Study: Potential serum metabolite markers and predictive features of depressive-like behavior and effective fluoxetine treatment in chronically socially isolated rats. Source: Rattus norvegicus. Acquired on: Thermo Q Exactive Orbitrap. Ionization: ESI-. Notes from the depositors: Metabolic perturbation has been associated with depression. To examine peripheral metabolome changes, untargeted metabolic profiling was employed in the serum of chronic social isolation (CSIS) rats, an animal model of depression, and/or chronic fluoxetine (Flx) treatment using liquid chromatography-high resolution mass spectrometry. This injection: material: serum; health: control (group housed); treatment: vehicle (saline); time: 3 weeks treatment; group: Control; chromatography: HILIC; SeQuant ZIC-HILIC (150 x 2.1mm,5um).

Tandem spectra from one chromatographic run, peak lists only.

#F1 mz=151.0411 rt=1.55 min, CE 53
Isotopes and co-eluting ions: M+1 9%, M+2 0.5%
```
68.9982/2.2
82.0064/3.5
83.0097/3.7
91.0199/3.8
92.0227/4.7
92.0276/11.2
93.0309/32.3
94.0382/2.4
95.0146/19.4
96.0181/36.8
108.0229/11.7
109.0262/41.2
124.0132/2.1
136.0177/13.3
137.0211/100.0
```

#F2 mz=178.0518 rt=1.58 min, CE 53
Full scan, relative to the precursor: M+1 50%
```
58.0393/3.3
65.9374/3.3
79.9577/100.0
80.9656/7.8
81.9536/3.7
89.9015/3.6
91.9744/7.9
98.9920/8.4
135.0661/10.6
```

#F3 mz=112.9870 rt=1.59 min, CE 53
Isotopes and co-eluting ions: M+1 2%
```
68.9958/100.0
112.9871/3.9
```

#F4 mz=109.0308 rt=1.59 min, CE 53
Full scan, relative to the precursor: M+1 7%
```
65.0032/1.7
65.0397/1.0
81.0351/1.7
91.0196/6.0
109.0308/100.0
```

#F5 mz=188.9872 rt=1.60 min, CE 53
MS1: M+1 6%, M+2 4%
```
79.9578/12.1
92.0231/2.7
108.0229/2.0
109.0260/9.8
109.0312/10.7
110.0343/100.0
```

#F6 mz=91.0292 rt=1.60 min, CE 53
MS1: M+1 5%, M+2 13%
```
71.0137/1.4
73.0181/1.4
89.0138/2.7
91.0294/100.0
```

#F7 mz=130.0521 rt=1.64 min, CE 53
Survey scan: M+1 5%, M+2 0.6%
```
58.0297/18.4
74.0249/100.0
86.0616/6.8
88.0410/25.6
130.0523/16.5
```

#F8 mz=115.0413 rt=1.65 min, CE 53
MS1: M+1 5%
```
58.9379/9.4
76.9173/9.1
77.0025/8.8
115.0417/100.0
```

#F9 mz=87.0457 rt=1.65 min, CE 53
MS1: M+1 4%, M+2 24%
```
67.0049/0.9
69.0347/11.2
87.0459/100.0
```

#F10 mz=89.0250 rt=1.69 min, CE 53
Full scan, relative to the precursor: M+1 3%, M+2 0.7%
```
71.0139/2.2
87.0094/2.0
89.0251/100.0
```

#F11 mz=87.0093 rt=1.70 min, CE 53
```
69.0346/57.9
81.9247/16.8
87.0094/100.0
```

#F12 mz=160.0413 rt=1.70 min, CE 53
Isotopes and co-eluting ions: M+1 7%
```
79.0406/2.0
131.0386/6.6
160.0415/100.0
```

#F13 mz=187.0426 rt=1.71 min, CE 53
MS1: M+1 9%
```
71.0139/4.3
107.0517/4.5
115.0222/100.0
187.0427/76.4
```

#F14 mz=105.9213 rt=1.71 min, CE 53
```
57.3438/2.4
74.0813/2.7
104.0787/2.6
105.9213/100.0
```

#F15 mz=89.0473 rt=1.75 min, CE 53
```
71.0139/100.0
72.9934/16.1
87.0094/59.2
```

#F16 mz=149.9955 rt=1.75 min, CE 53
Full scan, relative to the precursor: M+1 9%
```
68.0635/54.1
93.9289/50.5
106.0060/57.7
149.9955/100.0
```

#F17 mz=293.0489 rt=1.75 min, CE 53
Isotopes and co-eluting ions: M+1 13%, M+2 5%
```
79.9577/24.8
122.0390/16.9
123.0420/14.5
172.0859/6.3
213.0928/7.0
214.0963/100.0
276.2468/2.7
```

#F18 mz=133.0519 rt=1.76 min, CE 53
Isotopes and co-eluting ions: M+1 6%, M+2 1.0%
```
72.9932/100.0
73.9969/58.5
75.0092/38.6
76.0125/38.7
79.9577/93.2
```

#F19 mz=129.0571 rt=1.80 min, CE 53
```
63.0632/4.3
85.0301/100.0
101.0254/33.0
129.0571/17.3
```

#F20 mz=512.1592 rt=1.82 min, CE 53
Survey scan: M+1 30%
```
54.9485/45.1
63.9170/50.7
67.9223/51.8
91.9728/77.9
147.8323/60.1
213.0920/100.0
293.2481/57.1
316.7122/66.4
354.2639/58.8
418.0112/65.3
437.1748/62.9
```

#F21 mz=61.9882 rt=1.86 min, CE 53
```
61.9883/100.0
```

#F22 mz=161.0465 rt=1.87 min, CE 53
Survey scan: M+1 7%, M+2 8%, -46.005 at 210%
```
61.9163/7.8
70.0120/7.5
87.0095/100.0
91.9762/20.6
93.9557/8.5
99.0461/8.2
```

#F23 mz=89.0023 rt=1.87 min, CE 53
```
71.0139/100.0
87.0094/59.0
```

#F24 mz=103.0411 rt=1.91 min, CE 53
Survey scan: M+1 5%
```
57.0345/67.4
59.0139/100.0
73.0298/29.0
91.9735/13.8
103.0412/98.1
```

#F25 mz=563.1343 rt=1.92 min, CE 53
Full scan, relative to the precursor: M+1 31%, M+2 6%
```
79.9579/22.1
91.9729/24.9
93.0355/24.7
119.0517/62.7
121.0305/100.0
241.0872/28.9
261.2699/23.8
297.3578/22.0
302.2878/22.2
321.0434/69.6
504.0722/24.0
```

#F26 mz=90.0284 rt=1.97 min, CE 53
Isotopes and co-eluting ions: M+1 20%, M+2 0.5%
```
72.0174/2.4
88.0128/2.9
90.0286/100.0
```

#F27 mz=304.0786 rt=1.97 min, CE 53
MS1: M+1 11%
```
61.9883/100.0
70.4507/9.5
81.5195/10.6
105.3735/9.7
169.3707/10.4
178.4933/11.3
253.3448/10.8
269.5703/14.8
288.4462/14.5
292.8151/11.5
```

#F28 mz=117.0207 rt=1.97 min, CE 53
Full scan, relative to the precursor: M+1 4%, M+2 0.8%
```
56.0221/16.1
73.0297/31.2
74.0331/100.0
85.9367/11.9
91.9757/20.6
```

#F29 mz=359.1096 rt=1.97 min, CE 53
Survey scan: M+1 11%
```
65.9618/15.0
73.0297/100.0
81.9172/19.3
91.9752/18.2
117.0208/57.3
254.8906/20.6
```

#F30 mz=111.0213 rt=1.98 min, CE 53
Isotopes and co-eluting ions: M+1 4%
```
51.0581/5.0
57.9090/5.0
66.0658/5.5
91.9742/7.7
111.0214/100.0
```

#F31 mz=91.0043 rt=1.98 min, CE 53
```
59.1988/94.6
63.9471/96.7
65.8233/100.0
70.7102/99.8
```

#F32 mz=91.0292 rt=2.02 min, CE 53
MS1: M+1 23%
```
51.7769/6.1
56.5408/7.5
64.3301/6.5
71.8384/7.4
91.0294/100.0
```

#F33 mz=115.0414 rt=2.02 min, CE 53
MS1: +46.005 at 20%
```
56.7951/57.7
57.1354/57.7
71.0139/100.0
86.5477/62.5
95.7247/77.4
```

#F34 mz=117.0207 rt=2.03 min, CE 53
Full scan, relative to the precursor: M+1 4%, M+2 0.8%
```
54.6396/15.5
54.8370/16.8
59.4801/14.1
73.0296/94.1
75.0340/100.0
79.5895/16.0
```

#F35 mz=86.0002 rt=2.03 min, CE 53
```
54.4169/11.5
59.4058/12.0
86.0000/100.0
```

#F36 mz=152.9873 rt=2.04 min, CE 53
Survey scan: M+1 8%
```
79.9577/100.0
80.9656/47.1
96.9611/35.4
152.9873/55.8
```

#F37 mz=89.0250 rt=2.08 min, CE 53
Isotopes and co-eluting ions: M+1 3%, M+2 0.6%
```
71.0140/3.4
87.0093/2.5
89.0252/100.0
```

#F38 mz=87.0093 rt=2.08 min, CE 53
```
51.6696/28.4
57.9964/29.7
58.4720/28.7
67.7862/28.0
82.0835/37.5
87.0096/100.0
```

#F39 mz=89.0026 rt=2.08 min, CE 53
```
71.0139/100.0
87.0094/67.0
```

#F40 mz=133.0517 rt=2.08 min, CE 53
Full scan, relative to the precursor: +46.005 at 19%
```
56.2111/27.7
57.8221/23.8
58.3052/23.9
71.0139/30.2
73.2158/27.8
84.0848/29.1
133.0518/100.0
```

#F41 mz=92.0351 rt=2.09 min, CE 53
```
65.8455/21.9
72.6800/22.4
75.8188/25.2
92.0352/100.0
```

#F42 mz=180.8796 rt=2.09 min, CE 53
```
57.9755/100.0
59.9713/7.3
116.9359/11.2
180.8792/16.7
```

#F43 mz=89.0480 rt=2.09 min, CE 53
```
71.0140/100.0
87.0094/66.9
```

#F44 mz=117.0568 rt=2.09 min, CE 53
```
55.0187/8.8
73.0296/100.0
```

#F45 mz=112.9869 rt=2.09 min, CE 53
```
68.9959/100.0
71.5485/27.7
77.3850/19.1
84.4404/20.8
99.4808/23.3
110.2749/21.9
```

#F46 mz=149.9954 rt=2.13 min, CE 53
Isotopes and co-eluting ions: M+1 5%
```
56.6020/37.0
58.5882/32.5
62.6479/43.8
63.8576/35.5
65.5637/35.7
74.2491/38.7
95.0951/42.6
108.0478/48.7
110.5608/42.1
143.4793/47.6
149.9959/100.0
```

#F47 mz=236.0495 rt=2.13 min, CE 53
```
79.9577/100.0
80.9655/9.8
106.9828/6.7
```

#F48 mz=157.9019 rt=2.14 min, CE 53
```
57.9754/61.0
87.0779/6.3
96.9291/6.8
99.9269/100.0
120.0401/6.3
131.0615/6.8
131.9228/14.2
157.9021/52.7
```

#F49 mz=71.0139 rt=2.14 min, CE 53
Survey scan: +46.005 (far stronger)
```
67.7910/37.1
71.0139/100.0
```

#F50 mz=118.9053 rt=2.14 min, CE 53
```
53.8826/76.1
63.9324/87.5
72.1965/82.6
73.0296/100.0
75.0338/90.4
82.2695/83.3
85.4934/90.1
95.2084/86.5
```

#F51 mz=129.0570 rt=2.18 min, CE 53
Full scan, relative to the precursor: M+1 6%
```
54.5176/87.4
55.1348/80.8
62.3458/86.4
69.2547/98.7
91.9742/100.0
```

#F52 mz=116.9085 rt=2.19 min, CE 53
```
55.0187/14.6
73.0297/100.0
```

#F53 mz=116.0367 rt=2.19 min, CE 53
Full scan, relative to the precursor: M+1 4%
```
72.0457/10.0
74.0249/100.0
91.9748/3.0
116.0367/8.6
```

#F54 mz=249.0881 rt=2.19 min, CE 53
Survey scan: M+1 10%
```
79.9576/78.5
80.9657/96.3
120.0470/75.5
187.0887/64.7
204.0394/49.1
249.0886/100.0
```

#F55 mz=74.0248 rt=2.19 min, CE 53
```
53.4171/7.1
56.0221/10.6
74.0250/100.0
```

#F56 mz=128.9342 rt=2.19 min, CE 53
```
52.7716/81.5
60.4988/79.9
75.9649/86.5
77.4795/98.2
96.3304/95.3
105.2096/91.0
126.0169/100.0
126.2830/97.9
```

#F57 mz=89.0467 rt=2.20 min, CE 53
```
71.0139/100.0
87.0093/78.6
```

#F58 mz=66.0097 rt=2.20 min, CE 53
```
51.8438/4.2
56.3857/4.3
66.0097/100.0
```

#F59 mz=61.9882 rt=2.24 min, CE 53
```
61.9883/100.0
```

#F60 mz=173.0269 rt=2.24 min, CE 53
```
67.0362/44.3
91.9770/45.4
93.0356/78.7
99.9268/88.1
101.0066/100.0
115.0221/42.8
116.9301/49.2
118.0760/40.6
```

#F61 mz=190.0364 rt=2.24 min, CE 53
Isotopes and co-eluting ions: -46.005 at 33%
```
51.2151/92.6
60.8273/82.5
64.5804/100.0
95.4345/92.4
```

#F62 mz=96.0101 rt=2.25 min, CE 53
```
52.5924/30.1
56.2007/26.7
63.6111/34.9
68.0142/100.0
```

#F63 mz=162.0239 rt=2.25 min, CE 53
```
53.6020/78.2
67.4708/73.0
82.5307/100.0
90.2884/82.1
102.6463/95.9
103.2108/89.6
159.0480/96.7
```

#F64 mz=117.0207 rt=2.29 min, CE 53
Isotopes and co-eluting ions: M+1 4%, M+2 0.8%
```
55.0188/9.9
73.0297/100.0
99.9268/2.8
117.0208/5.9
```

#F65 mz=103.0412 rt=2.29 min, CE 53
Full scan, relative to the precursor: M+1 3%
```
50.9895/12.8
57.0345/59.3
59.0138/97.9
73.0297/55.2
103.0411/100.0
```

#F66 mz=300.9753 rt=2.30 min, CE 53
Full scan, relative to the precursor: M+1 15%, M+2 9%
```
75.9713/7.4
79.9577/33.1
80.9658/13.7
81.9536/9.7
91.9724/9.0
101.0408/100.0
112.0905/8.4
141.9610/7.9
142.1537/8.3
183.0459/56.5
221.0197/8.9
269.8693/8.4
300.9755/72.7
```

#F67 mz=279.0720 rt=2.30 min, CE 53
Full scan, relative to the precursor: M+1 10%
```
92.8601/94.3
96.9611/100.0
117.9968/74.0
213.2294/78.0
228.1943/82.9
251.2083/87.3
```

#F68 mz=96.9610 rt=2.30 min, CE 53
```
52.7100/1.9
57.6863/1.7
58.1551/1.8
68.6692/1.7
70.7904/1.9
78.1674/1.8
79.5504/1.7
79.9578/28.0
96.9611/100.0
```

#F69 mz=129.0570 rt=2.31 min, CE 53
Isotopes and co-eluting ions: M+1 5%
```
75.6575/55.8
82.9989/55.1
85.0665/100.0
106.3713/79.3
126.6772/58.2
```

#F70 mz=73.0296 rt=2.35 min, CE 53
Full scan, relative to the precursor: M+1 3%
```
55.0188/18.0
73.0297/100.0
```

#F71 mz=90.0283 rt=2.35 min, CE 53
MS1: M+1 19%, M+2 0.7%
```
52.3890/1.6
53.2544/1.5
54.1250/1.4
55.8649/1.2
56.8054/1.4
61.4308/1.4
62.0944/1.3
72.0173/3.5
79.5006/1.3
86.4639/1.5
90.0285/100.0
```

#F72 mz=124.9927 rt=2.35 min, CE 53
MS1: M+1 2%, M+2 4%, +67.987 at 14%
```
79.9577/19.3
91.9736/2.1
96.9611/100.0
124.9927/25.7
```

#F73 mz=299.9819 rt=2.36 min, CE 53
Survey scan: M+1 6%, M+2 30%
```
63.0322/12.4
79.9578/59.0
80.9657/25.3
101.0409/42.9
102.0444/81.9
115.9480/12.8
184.0493/100.0
220.0261/23.6
299.9815/80.6
```

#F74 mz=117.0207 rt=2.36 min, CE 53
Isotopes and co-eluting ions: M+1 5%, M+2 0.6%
```
53.3256/66.5
54.3767/87.3
59.2437/63.8
59.4584/81.7
62.7563/67.1
64.7166/79.1
65.0597/77.6
65.3689/83.5
67.2134/75.0
74.0330/100.0
76.8722/73.6
```
